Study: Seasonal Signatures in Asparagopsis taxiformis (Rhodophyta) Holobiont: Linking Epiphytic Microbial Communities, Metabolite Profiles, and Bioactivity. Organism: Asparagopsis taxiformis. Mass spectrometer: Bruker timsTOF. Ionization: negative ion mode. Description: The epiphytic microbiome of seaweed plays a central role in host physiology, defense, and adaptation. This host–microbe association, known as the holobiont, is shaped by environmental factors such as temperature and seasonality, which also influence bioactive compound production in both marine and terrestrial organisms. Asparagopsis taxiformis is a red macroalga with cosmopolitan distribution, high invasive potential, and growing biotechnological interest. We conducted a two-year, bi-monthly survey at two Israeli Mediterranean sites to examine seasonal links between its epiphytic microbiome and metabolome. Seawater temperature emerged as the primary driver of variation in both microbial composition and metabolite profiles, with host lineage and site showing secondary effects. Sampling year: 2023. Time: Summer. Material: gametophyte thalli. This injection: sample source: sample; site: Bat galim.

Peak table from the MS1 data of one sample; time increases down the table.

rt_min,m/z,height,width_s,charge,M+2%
5.19,412.726,5.2e3,7,-,-
5.19,414.724,4.5e3,10,-,-
5.19,643.622,3.7e3,6,-,-
5.19,360.737,3.7e3,12,-,-
5.19,377.673,2.6e3,40,-,-
5.19,416.722,2.6e3,10,-,-
5.19,379.042,2.5e3,6,-,-
5.19,344.741,2.5e3,6,-,-
5.19,142.918,2.4e3,88,-,-
5.19,335.052,2.4e3,6,-,-
5.19,350.735,2.3e3,7,-,-
5.21,284.736,2.7e3,47,-,-
5.21,240.080,2.4e3,33,-,-
5.21,462.768,2.3e3,6,-,-
5.21,600.517,1.8e3,24,-,-
5.21,604.512,1.8e3,27,-,-
5.21,470.610,1.6e3,19,-,-
5.21,344.781,1.5e3,25,-,-
5.23,432.695,4.5e3,38,-,-
5.23,430.696,2.8e3,38,-,-
5.23,118.912,2.7e3,130,-,-
5.23,392.683,2.4e3,35,-,-
5.23,140.920,2.4e3,70,-,-
5.26,404.695,5.0e3,9,-,-
5.26,240.752,4.1e3,9,-,-
5.26,414.683,4.1e3,42,-,-
5.26,238.754,4.0e3,10,-,-
5.26,180.842,3.7e3,67,-,-
5.26,402.698,3.4e3,7,-,-
5.26,452.583,3.1e3,6,-,-
5.26,450.584,2.9e3,7,-,-
5.26,406.693,2.5e3,7,-,-
5.26,620.525,2.0e3,22,-,-
5.26,516.678,1.8e3,9,-,-
5.26,472.609,1.8e3,21,-,-
5.26,622.523,1.7e3,22,-,-
5.28,502.580,5.3e3,10,-,-
5.28,504.577,5.1e3,9,-,-
5.28,642.510,4.6e3,9,-,-
5.28,640.511,4.3e3,7,-,-
5.28,644.508,3.9e3,9,-,-
5.28,252.752,3.7e3,25,-,-
5.28,250.754,3.7e3,26,-,-
5.28,308.760,3.6e3,38,-,-
5.28,500.582,2.9e3,7,-,-
5.28,388.686,2.5e3,35,-,-
5.28,602.514,2.5e3,30,-,-
5.28,506.575,2.4e3,9,-,-
5.28,444.775,2.4e3,15,-,-
5.28,562.584,1.9e3,15,-,-
5.28,560.586,1.7e3,7,-,-
5.28,618.528,1.7e3,22,-,-
5.28,306.762,1.7e3,22,-,-
5.28,288.790,1.5e3,22,-,-
5.28,390.748,1.3e3,9,-,-
5.31,394.725,3.9e3,6,-,-
5.31,764.365,1.9e3,27,-,-
5.31,436.690,1.7e3,24,-,-
5.31,762.366,1.7e3,18,-,-
5.33,376.732,5.1e3,6,-,-
5.33,390.684,3.9e3,33,-,-
5.33,766.362,1.6e3,26,-,-
5.33,450.705,1.5e3,24,-,-
5.33,430.759,1.5e3,8,-,-
5.33,312.756,1.2e3,19,-,-
5.33,514.680,1.2e3,9,-,-
5.36,370.716,5.2e3,11,-,-
5.36,364.723,4.0e3,9,-,-
5.36,120.910,2.8e3,147,-,-
5.36,442.762,2.1e3,6,-,-
5.36,261.060,1.6e3,15,-,-
5.36,432.758,1.5e3,14,-,-
5.39,310.758,3.6e3,35,-,-
5.39,221.067,1.7e3,21,-,-
5.39,290.750,1.4e3,17,-,-
5.41,494.659,4.6e3,9,-,-
5.41,490.664,4.1e3,7,-,-
5.41,330.830,3.7e3,7,-,-
5.41,621.521,3.5e3,9,-,-
5.41,627.514,3.4e3,8,-,-
5.41,334.825,3.2e3,6,-,-
5.41,243.844,3.0e3,9,-,-
5.41,478.746,2.6e3,7,-,-
5.41,498.127,2.3e3,8,-,-
5.41,732.522,1.5e3,14,-,-
5.41,470.659,1.3e3,6,-,-
5.44,434.692,3.0e3,35,-,-
5.44,440.182,2.8e3,8,-,-
5.44,500.125,2.2e3,6,-,-
5.44,524.669,2.1e3,26,-,-
5.44,504.663,1.9e3,6,-,-
5.44,856.358,1.6e3,19,-,-
5.44,506.661,1.6e3,6,-,-
5.46,478.678,4.3e3,8,-,-
5.46,486.671,4.0e3,7,-,-
5.46,700.514,2.8e3,16,-,-
5.46,698.515,2.5e3,12,-,-
5.46,702.513,1.9e3,11,-,-
5.46,858.356,1.5e3,23,-,-
5.49,446.756,4.5e3,16,-,-
5.49,448.754,3.9e3,9,-,-
5.49,187.025,2.4e3,10,-,-
5.49,470.675,2.3e3,8,-,-
5.49,748.535,1.7e3,14,-,-
5.49,734.520,1.4e3,13,-,-
5.49,746.538,1.3e3,11,-,-
5.52,205.124,3.6e3,8,-,-
5.52,408.672,3.4e3,7,-,-
5.52,334.758,3.3e3,10,-,-
5.52,332.760,3.1e3,7,-,-
5.52,202.052,2.5e3,7,-,-
5.52,522.670,2.2e3,35,-,-
5.54,520.663,2.1e3,10,-,-
5.54,750.534,1.3e3,11,-,-
5.57,454.660,5.6e3,8,-,-
5.57,496.689,4.7e3,8,-,-
5.57,354.720,4.6e3,8,-,-
5.57,356.718,4.4e3,10,-,-
5.57,504.681,4.4e3,6,-,-
5.57,456.657,2.4e3,16,-,-
5.60,719.490,5.7e3,12,-,-
5.60,289.833,5.6e3,8,-,-
5.60,717.493,5.5e3,12,-,-
5.60,440.680,5.0e3,8,-,-
5.60,667.509,3.2e3,8,-,-
5.60,524.683,3.2e3,14,-,-
5.60,675.501,2.9e3,6,-,-
5.60,282.844,2.7e3,10,-,-
5.60,358.716,2.7e3,6,-,-
5.60,715.494,2.5e3,6,-,-
5.60,721.489,1.9e3,6,-,-
5.60,438.685,1.8e3,13,-,-
5.60,516.661,1.7e3,8,-,-
5.60,648.600,1.7e3,6,-,-
5.60,840.403,1.6e3,8,-,-
5.60,332.727,1.5e3,28,-,-
5.62,291.831,5.1e3,8,-,-
5.62,628.613,1.7e3,14,-,-
5.62,568.675,1.5e3,12,-,-
5.62,514.662,1.1e3,12,-,-
5.65,359.992,3.8e3,5,-,-
5.65,240.833,3.4e3,7,-,-
5.65,546.673,2.9e3,23,-,-
5.65,548.671,2.7e3,21,-,-
5.65,312.836,1.9e3,12,-,-
5.65,626.616,1.5e3,9,-,-
5.65,140.979,1.3e3,21,-,-
5.65,550.671,1.1e3,10,-,-
5.68,478.737,5.1e3,9,-,-
5.68,836.367,5.0e3,7,-,-
5.68,840.363,4.4e3,7,-,-
5.68,103.004,4.1e3,26,-,-
5.68,890.346,3.8e3,9,-,-
5.68,476.739,3.6e3,7,-,-
5.68,880.357,3.4e3,10,-,-
5.68,504.599,3.2e3,9,-,-
5.68,544.631,3.1e3,9,-,-
5.68,336.755,2.4e3,23,-,-
5.68,620.506,2.3e3,9,-,-
5.68,308.841,1.9e3,12,-,-
5.68,226.874,1.8e3,115,-,-
5.71,544.676,5.9e3,9,-,-
5.71,526.578,5.2e3,8,-,-
5.71,546.630,4.9e3,11,-,-
5.71,464.721,4.7e3,9,-,-
5.71,548.628,4.2e3,13,-,-
5.71,462.723,3.5e3,7,-,-
5.71,504.639,3.4e3,18,-,-
5.71,480.734,3.4e3,9,-,-
5.71,422.712,2.3e3,9,-,-
5.71,550.627,2.2e3,8,-,-
5.71,224.876,2.1e3,131,-,-
5.71,162.902,1.6e3,27,-,-
5.75,400.709,5.4e3,11,-,-
5.75,600.562,4.7e3,9,-,-
5.75,598.564,4.2e3,9,-,-
5.75,320.964,3.0e3,7,-,-
5.75,632.605,2.6e3,11,-,-
5.75,700.500,1.5e3,13,-,-
5.78,458.656,4.1e3,11,-,-
5.78,678.630,4.1e3,7,-,-
5.78,638.582,3.8e3,7,-,-
5.78,460.654,3.6e3,7,-,-
5.78,676.633,3.4e3,7,-,-
5.78,526.678,2.9e3,21,-,-
5.78,528.677,2.8e3,13,-,-
5.78,510.670,1.9e3,28,-,-
5.78,512.667,1.4e3,14,-,-
5.81,543.727,5.4e3,9,-,-
5.81,547.723,5.1e3,13,-,-
5.81,678.496,2.6e3,18,-,-
5.81,622.501,1.7e3,9,-,-
5.81,560.652,1.2e3,7,-,-
5.84,383.839,5.4e3,7,-,-
5.84,894.320,5.1e3,5,-,-
5.84,912.331,4.7e3,7,-,-
5.84,898.316,4.7e3,7,-,-
5.84,424.673,4.5e3,10,-,-
5.84,242.830,4.4e3,21,-,-
5.84,246.826,4.4e3,14,-,-
